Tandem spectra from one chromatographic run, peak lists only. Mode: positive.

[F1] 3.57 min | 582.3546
strong (>30%): 89.061 133.087 177.115
medium (5-30%): 87.047 90.063 121.089 124.083 146.096 190.125 199.115 221.141 243.157 385.955 481.278 571.833 579.316 579.840 580.346

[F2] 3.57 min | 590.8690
strong (>30%): 89.061 133.088 177.114 589.313
medium (5-30%): 87.045 90.064 117.093 178.115 188.109 221.139 222.139 232.134 243.151 265.160 582.345 582.853 587.323 590.861

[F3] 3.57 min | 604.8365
strong (>30%): 133.086 177.113 601.855 602.359 604.838
medium (5-30%): 89.062 167.093 178.117 188.102 221.138 254.144 276.151 475.747 593.349 593.848 594.346 594.844 602.855

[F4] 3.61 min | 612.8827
strong (>30%): 89.061 133.087 221.140
medium (5-30%): 103.046 141.084 168.106 175.095 177.116 209.139 232.133 239.120 265.167 274.185 276.157 296.190 610.304 610.361 611.327

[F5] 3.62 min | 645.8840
strong (>30%): 89.061 634.893 637.374 643.411 643.900 644.014 645.883
medium (5-30%): 87.043 133.089 177.114 232.137 254.142 277.088 626.387 635.389 635.895 637.875 638.376

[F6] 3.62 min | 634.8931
strong (>30%): 89.060 133.088 177.113 633.352
medium (5-30%): 124.081 131.070 135.097 166.093 210.120 221.110 221.145 265.158 287.681 317.711 353.220 375.197 393.254 511.126

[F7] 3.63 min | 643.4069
strong (>30%): 87.046 89.061 133.086 144.077 634.898 635.395 637.367 637.877 643.410
medium (5-30%): 166.086 188.107 236.151 320.182 405.256 474.299 635.895 641.014 641.335

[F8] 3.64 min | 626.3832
strong (>30%): 623.032 624.036
medium (5-30%): 89.062 133.087 155.099 177.111 199.125 221.143 243.940 245.935 331.954 541.014 622.037
weak (<5%): 102.069 227.929 243.151 478.996 623.878

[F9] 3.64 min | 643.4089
strong (>30%): 89.060 133.087 634.900 635.382 637.378 643.410
medium (5-30%): 87.046 144.075 166.091 210.117 232.140 307.179 315.108 423.087 590.872 635.895 638.382 641.320

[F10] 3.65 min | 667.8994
strong (>30%): 89.061 133.086 659.890 665.423 665.931 667.899
medium (5-30%): 87.046 144.072 274.186 295.693 375.013 454.973 616.359 622.029 656.898 657.912 658.364 659.387

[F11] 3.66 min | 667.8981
strong (>30%): 89.061 133.085 221.138 656.898 659.379 665.416 665.919 667.898
medium (5-30%): 87.043 177.113 276.158 593.317 622.040 648.379 649.398 657.409 659.330 660.887

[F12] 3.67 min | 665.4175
strong (>30%): 89.061 133.084 177.114 656.919 659.384 665.424
medium (5-30%): 87.045 188.106 252.157 284.193 313.209 489.970 551.311 596.947 629.095 649.786 657.413 657.906

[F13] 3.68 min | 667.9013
strong (>30%): 89.060 133.087 177.113 667.891
medium (5-30%): 113.006 127.139 131.074 144.078 221.146 243.156 265.163 287.180 360.749 648.385 659.395 665.450 665.925 666.113

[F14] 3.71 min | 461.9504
strong (>30%): 80.059 89.060 102.067 133.088 199.128
medium (5-30%): 87.046 145.109 146.099 150.991 155.102 163.813 165.077 175.097 177.116 178.117 235.787 254.146 459.196

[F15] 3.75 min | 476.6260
strong (>30%): 89.060 133.088 155.104 177.112
medium (5-30%): 102.068 111.074 113.969 124.083 134.089 155.062 186.129 199.129 210.113 221.136 233.787 261.144 287.144 396.455

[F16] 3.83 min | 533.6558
strong (>30%): 89.061 133.086 177.114
medium (5-30%): 102.068 111.074 146.093 159.052 161.115 219.117 221.148 243.156 247.087 256.158 274.189 283.194 285.857 327.201 446.729

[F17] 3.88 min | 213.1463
strong (>30%): 213.146
medium (5-30%): 95.085 102.006 133.082 144.002 144.045 169.095 186.928 187.063 195.046 195.139
weak (<5%): 84.960 149.944

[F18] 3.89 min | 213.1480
strong (>30%): 213.148
medium (5-30%): 127.113 131.931 133.018 149.937 152.985 153.071 161.012 169.929 195.113 210.063
weak (<5%): 108.917

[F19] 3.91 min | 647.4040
strong (>30%): 215.128 647.409
medium (5-30%): 89.061 125.095 133.088 177.115 192.895 216.130 259.156 303.176 391.229 509.211 520.146 611.373 612.370 629.380 643.997 645.023

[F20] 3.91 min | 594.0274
strong (>30%): 87.046 89.063 133.087 199.128
medium (5-30%): 102.068 146.098 161.082 168.108 177.091 177.113 181.109 200.131 283.186 295.852 331.724 333.953 461.188 465.023

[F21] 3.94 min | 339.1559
strong (>30%): 339.156
medium (5-30%): 79.056 91.055 121.101 133.065 136.085 142.017 171.024 210.122 228.950 243.052 274.055 283.077 292.873 295.245 296.859 312.031 320.121

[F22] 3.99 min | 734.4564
strong (>30%): 177.114 215.129 734.459
medium (5-30%): 131.085 133.092 186.965 259.162 260.158 287.174 303.180 347.185 357.222 420.476 434.425 568.915 592.958 635.358 717.434

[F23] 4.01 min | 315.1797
strong (>30%): 315.179
medium (5-30%): 84.086 93.072 111.119 117.048 128.020 156.894 188.111 199.093 202.144 202.841 229.135 255.112 267.870 271.147 280.928 287.051 289.168

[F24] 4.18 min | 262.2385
strong (>30%): 214.217 262.241
medium (5-30%): 81.073 92.059 141.013 158.930 177.000 194.976 203.108 205.043 205.098 212.870 214.877 221.887 235.115 239.033 244.222 255.093

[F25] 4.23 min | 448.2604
strong (>30%): 135.086 136.078 193.051 194.053 213.055 340.884 429.066 448.267
medium (5-30%): 139.007 143.113 225.968 237.073 243.122 269.113 305.039 371.178 395.289 408.936

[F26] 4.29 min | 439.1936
strong (>30%): 379.171 439.198
medium (5-30%): 117.999 119.084 177.133 275.111 309.162 318.133 326.886 354.907 377.158 378.005 380.195 398.915 411.975 414.759 427.515 437.175

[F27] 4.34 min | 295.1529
strong (>30%): 295.155
medium (5-30%): 93.074 99.990 117.072 128.072 129.068 153.131 158.966 177.038 211.177 219.117 231.052 232.935 233.134 238.032 252.973 254.961 293.136

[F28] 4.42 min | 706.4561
strong (>30%): 143.109 706.464
medium (5-30%): 89.060 184.911 315.679 328.143 367.167 453.037 506.992 513.041 547.504 565.765 605.203 641.031 644.034 703.233 703.282 703.329

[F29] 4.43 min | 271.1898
strong (>30%): 271.186
medium (5-30%): 95.082 107.082 109.100 123.113 125.087 150.107 152.083 160.991 163.969 170.107 213.992 224.088 231.055 269.194
weak (<5%): 156.008 233.071 235.169

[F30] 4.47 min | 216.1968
strong (>30%): 174.187 216.197
medium (5-30%): 140.104 156.176 175.191
weak (<5%): 131.089 198.179

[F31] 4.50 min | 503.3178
strong (>30%): 503.317
medium (5-30%): 118.090 177.110 181.008 222.038 233.181 237.014 245.132 286.924 303.141 317.872 343.100 375.903 386.403 430.226 433.005 474.193 483.353

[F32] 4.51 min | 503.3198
strong (>30%): 503.321
medium (5-30%): 93.072 133.102 181.844 198.024 201.133 229.808 252.994 307.119 309.091 311.178 314.993 349.177 380.180 406.169 418.073 484.365 501.271

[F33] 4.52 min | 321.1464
strong (>30%): 321.148
medium (5-30%): 133.086 135.082 142.068 210.111 225.186 234.152 256.109 259.080 281.005 303.229 315.880
weak (<5%): 151.109 211.046

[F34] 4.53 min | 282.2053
strong (>30%): 282.206
medium (5-30%): 105.034 106.038 109.100 117.078 118.076 130.073 131.084 133.069 142.072 152.011 170.161 180.139 184.933 237.124 245.230 263.146 266.117

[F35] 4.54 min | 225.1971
strong (>30%): 225.198
medium (5-30%): 101.950 143.117 169.101 191.179 201.006 202.888 207.055 216.092 222.837

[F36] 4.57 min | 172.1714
strong (>30%): 172.169
medium (5-30%): 109.959 125.966 132.003 149.944 150.014 160.946

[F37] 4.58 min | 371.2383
strong (>30%): 371.243
medium (5-30%): 107.088 126.031 159.115 188.981 197.126 237.149 241.070 263.058 265.009 265.058 272.118 298.994 338.377 349.008 361.099 368.998 369.444

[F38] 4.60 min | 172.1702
strong (>30%): 172.173
medium (5-30%): 108.918 131.929 150.015 153.976
weak (<5%): 131.997 149.948

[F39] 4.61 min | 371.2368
strong (>30%): 371.240
medium (5-30%): 153.026 225.192 231.214 237.156 269.993 272.937 280.973 286.185 297.987 309.170 328.001 330.102 348.008 358.011 365.740 369.144 369.217

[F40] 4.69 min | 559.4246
strong (>30%): 117.091 175.138 538.287 541.392 543.814
medium (5-30%): 115.077 136.924 191.113 233.175 261.134 273.033 293.088 340.965 395.089 415.326 442.726 491.002 556.396

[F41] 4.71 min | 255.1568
strong (>30%): 255.158
medium (5-30%): 83.089 98.978 116.986 120.986 125.989 131.076 140.060 197.829 213.143 214.900 216.099 221.185 230.096 240.270

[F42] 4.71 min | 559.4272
strong (>30%): 117.091 173.118 175.132 541.400
medium (5-30%): 118.097 172.951 180.130 191.177 208.893 215.133 217.145 233.175 273.918 349.260 446.530 500.867 510.001 524.964

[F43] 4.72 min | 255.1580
strong (>30%): 255.158
medium (5-30%): 125.026 131.047 137.096 149.132 153.072 163.100 182.091 187.005 194.071 218.158 239.149
weak (<5%): 197.012 197.081 230.907

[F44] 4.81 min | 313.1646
strong (>30%): 313.164
medium (5-30%): 76.927 95.085 107.087 123.081 125.100 131.087 132.089 143.089 155.107 175.149 229.007 232.114 276.148 292.092 294.219 296.266 311.183

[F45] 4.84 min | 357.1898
strong (>30%): 357.188
medium (5-30%): 98.989 99.988 102.090 131.114 184.995 238.886 241.997 252.088 257.072 289.138 295.081 313.159 315.192 332.327 338.347 355.129 355.250

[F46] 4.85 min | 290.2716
strong (>30%): 242.247 290.268
medium (5-30%): 122.084 153.127 171.134 220.091 243.254 272.256
weak (<5%): 112.983 185.050 211.015 228.239 242.178 245.139 267.099 273.198 288.153

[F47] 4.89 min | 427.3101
strong (>30%): 171.139
medium (5-30%): 172.142 409.281 410.282

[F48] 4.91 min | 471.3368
strong (>30%): 171.139
medium (5-30%): 172.142 453.307 454.310

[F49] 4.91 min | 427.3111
strong (>30%): 171.139
medium (5-30%): 172.143 409.281

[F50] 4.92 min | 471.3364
strong (>30%): 171.139
medium (5-30%): 172.143 453.306

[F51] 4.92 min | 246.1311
strong (>30%): 171.140 246.130
medium (5-30%): 124.090 133.108 145.021 149.058 161.068 163.025 174.059 176.963 183.084 189.047 207.061 209.131 217.090 222.087 231.214 233.071

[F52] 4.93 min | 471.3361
strong (>30%): 171.139
medium (5-30%): 172.143 453.307 454.310
weak (<5%): 471.337

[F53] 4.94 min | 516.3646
strong (>30%): 171.139
medium (5-30%): 133.087 172.143 497.333 514.359
weak (<5%): 89.061 498.338

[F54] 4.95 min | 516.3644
strong (>30%): 171.139 514.359
medium (5-30%): 172.142 497.332 498.336
weak (<5%): 133.087

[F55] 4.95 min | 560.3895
strong (>30%): 171.139 558.385
medium (5-30%): 89.061 172.143 541.359
weak (<5%): 133.087 542.364

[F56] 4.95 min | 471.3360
strong (>30%): 171.139
medium (5-30%): 172.141 453.308
weak (<5%): 454.311

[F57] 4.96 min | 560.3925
strong (>30%): 171.139 558.385
medium (5-30%): 172.142 541.359 542.363
weak (<5%): 89.061 133.087

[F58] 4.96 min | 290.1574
strong (>30%): 242.248 290.158
medium (5-30%): 139.053 145.024 152.067 161.069 163.032 171.140 189.049 196.083 227.102 243.244 251.078 272.254 277.094 288.257
weak (<5%): 118.087 207.053

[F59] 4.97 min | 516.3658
strong (>30%): 171.139
medium (5-30%): 172.143 497.333 498.336 514.358
weak (<5%): 133.087

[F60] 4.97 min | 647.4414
strong (>30%): 171.139
medium (5-30%): 89.061 133.088 172.143 629.412 630.415 647.441

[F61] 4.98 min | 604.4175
strong (>30%): 171.139 602.411
medium (5-30%): 89.061 133.087 172.143 585.383
weak (<5%): 586.391

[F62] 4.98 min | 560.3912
strong (>30%): 171.139 558.384
medium (5-30%): 89.061 133.087 172.143 541.357
weak (<5%): 542.359

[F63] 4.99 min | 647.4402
strong (>30%): 171.139 647.441
medium (5-30%): 89.061 133.087 172.143 629.412 630.415

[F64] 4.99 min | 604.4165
strong (>30%): 171.139 602.412
medium (5-30%): 89.060 133.087 172.143 585.384
weak (<5%): 586.386 604.416

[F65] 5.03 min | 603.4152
strong (>30%): 171.139
medium (5-30%): 172.143 585.385 586.388 603.414
weak (<5%): 89.060

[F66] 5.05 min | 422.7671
strong (>30%): 171.139
medium (5-30%): 87.046 133.085 172.143 296.183 391.157 402.167 410.165
weak (<5%): 152.058 188.108 207.057 251.144 260.163 363.169 377.192 392.145

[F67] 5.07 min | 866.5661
strong (>30%): 171.139 866.575
medium (5-30%): 127.112 131.073 133.085 214.160 259.193 267.148 377.083 450.236 837.300
weak (<5%): 177.112 373.963 473.234 532.597 615.190 635.332 788.218

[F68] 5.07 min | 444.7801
strong (>30%): 171.139
medium (5-30%): 89.060 133.086 166.092 172.142 207.139 239.158 254.141 266.978 273.164 348.003 429.115 435.176 436.309 444.779
weak (<5%): 83.026 232.125 261.104

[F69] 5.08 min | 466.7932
strong (>30%): 171.140 409.156
medium (5-30%): 89.058 91.056 107.086 127.115 129.070 172.138 232.125 263.156 267.182 284.141 347.186 369.237 391.142 414.154 426.468 466.787

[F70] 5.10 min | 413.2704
strong (>30%): 411.251 413.267
medium (5-30%): 171.141 351.183 411.199
weak (<5%): 172.068

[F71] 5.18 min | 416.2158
strong (>30%): 119.087
medium (5-30%): 120.090 135.082

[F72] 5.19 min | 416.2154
strong (>30%): 119.086
medium (5-30%): 120.091 135.081

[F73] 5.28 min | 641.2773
strong (>30%): 581.255 639.294 641.277
medium (5-30%): 128.064 131.087 157.103 199.149 259.163 297.030 309.061 341.179 441.254 461.218 462.226 521.244 561.288 579.275 582.272

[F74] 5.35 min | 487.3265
strong (>30%): 485.311 487.327
medium (5-30%): 187.147 233.211 258.998 309.191 359.147 402.181 413.264 419.192 421.132 426.144 428.081 442.191 463.180 471.183 475.869 485.256

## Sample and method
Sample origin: Homo sapiens
Mass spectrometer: maXis
Study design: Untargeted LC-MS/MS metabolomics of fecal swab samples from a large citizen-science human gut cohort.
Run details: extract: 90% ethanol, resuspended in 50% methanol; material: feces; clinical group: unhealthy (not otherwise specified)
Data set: AmericanGut3K dataset
Repository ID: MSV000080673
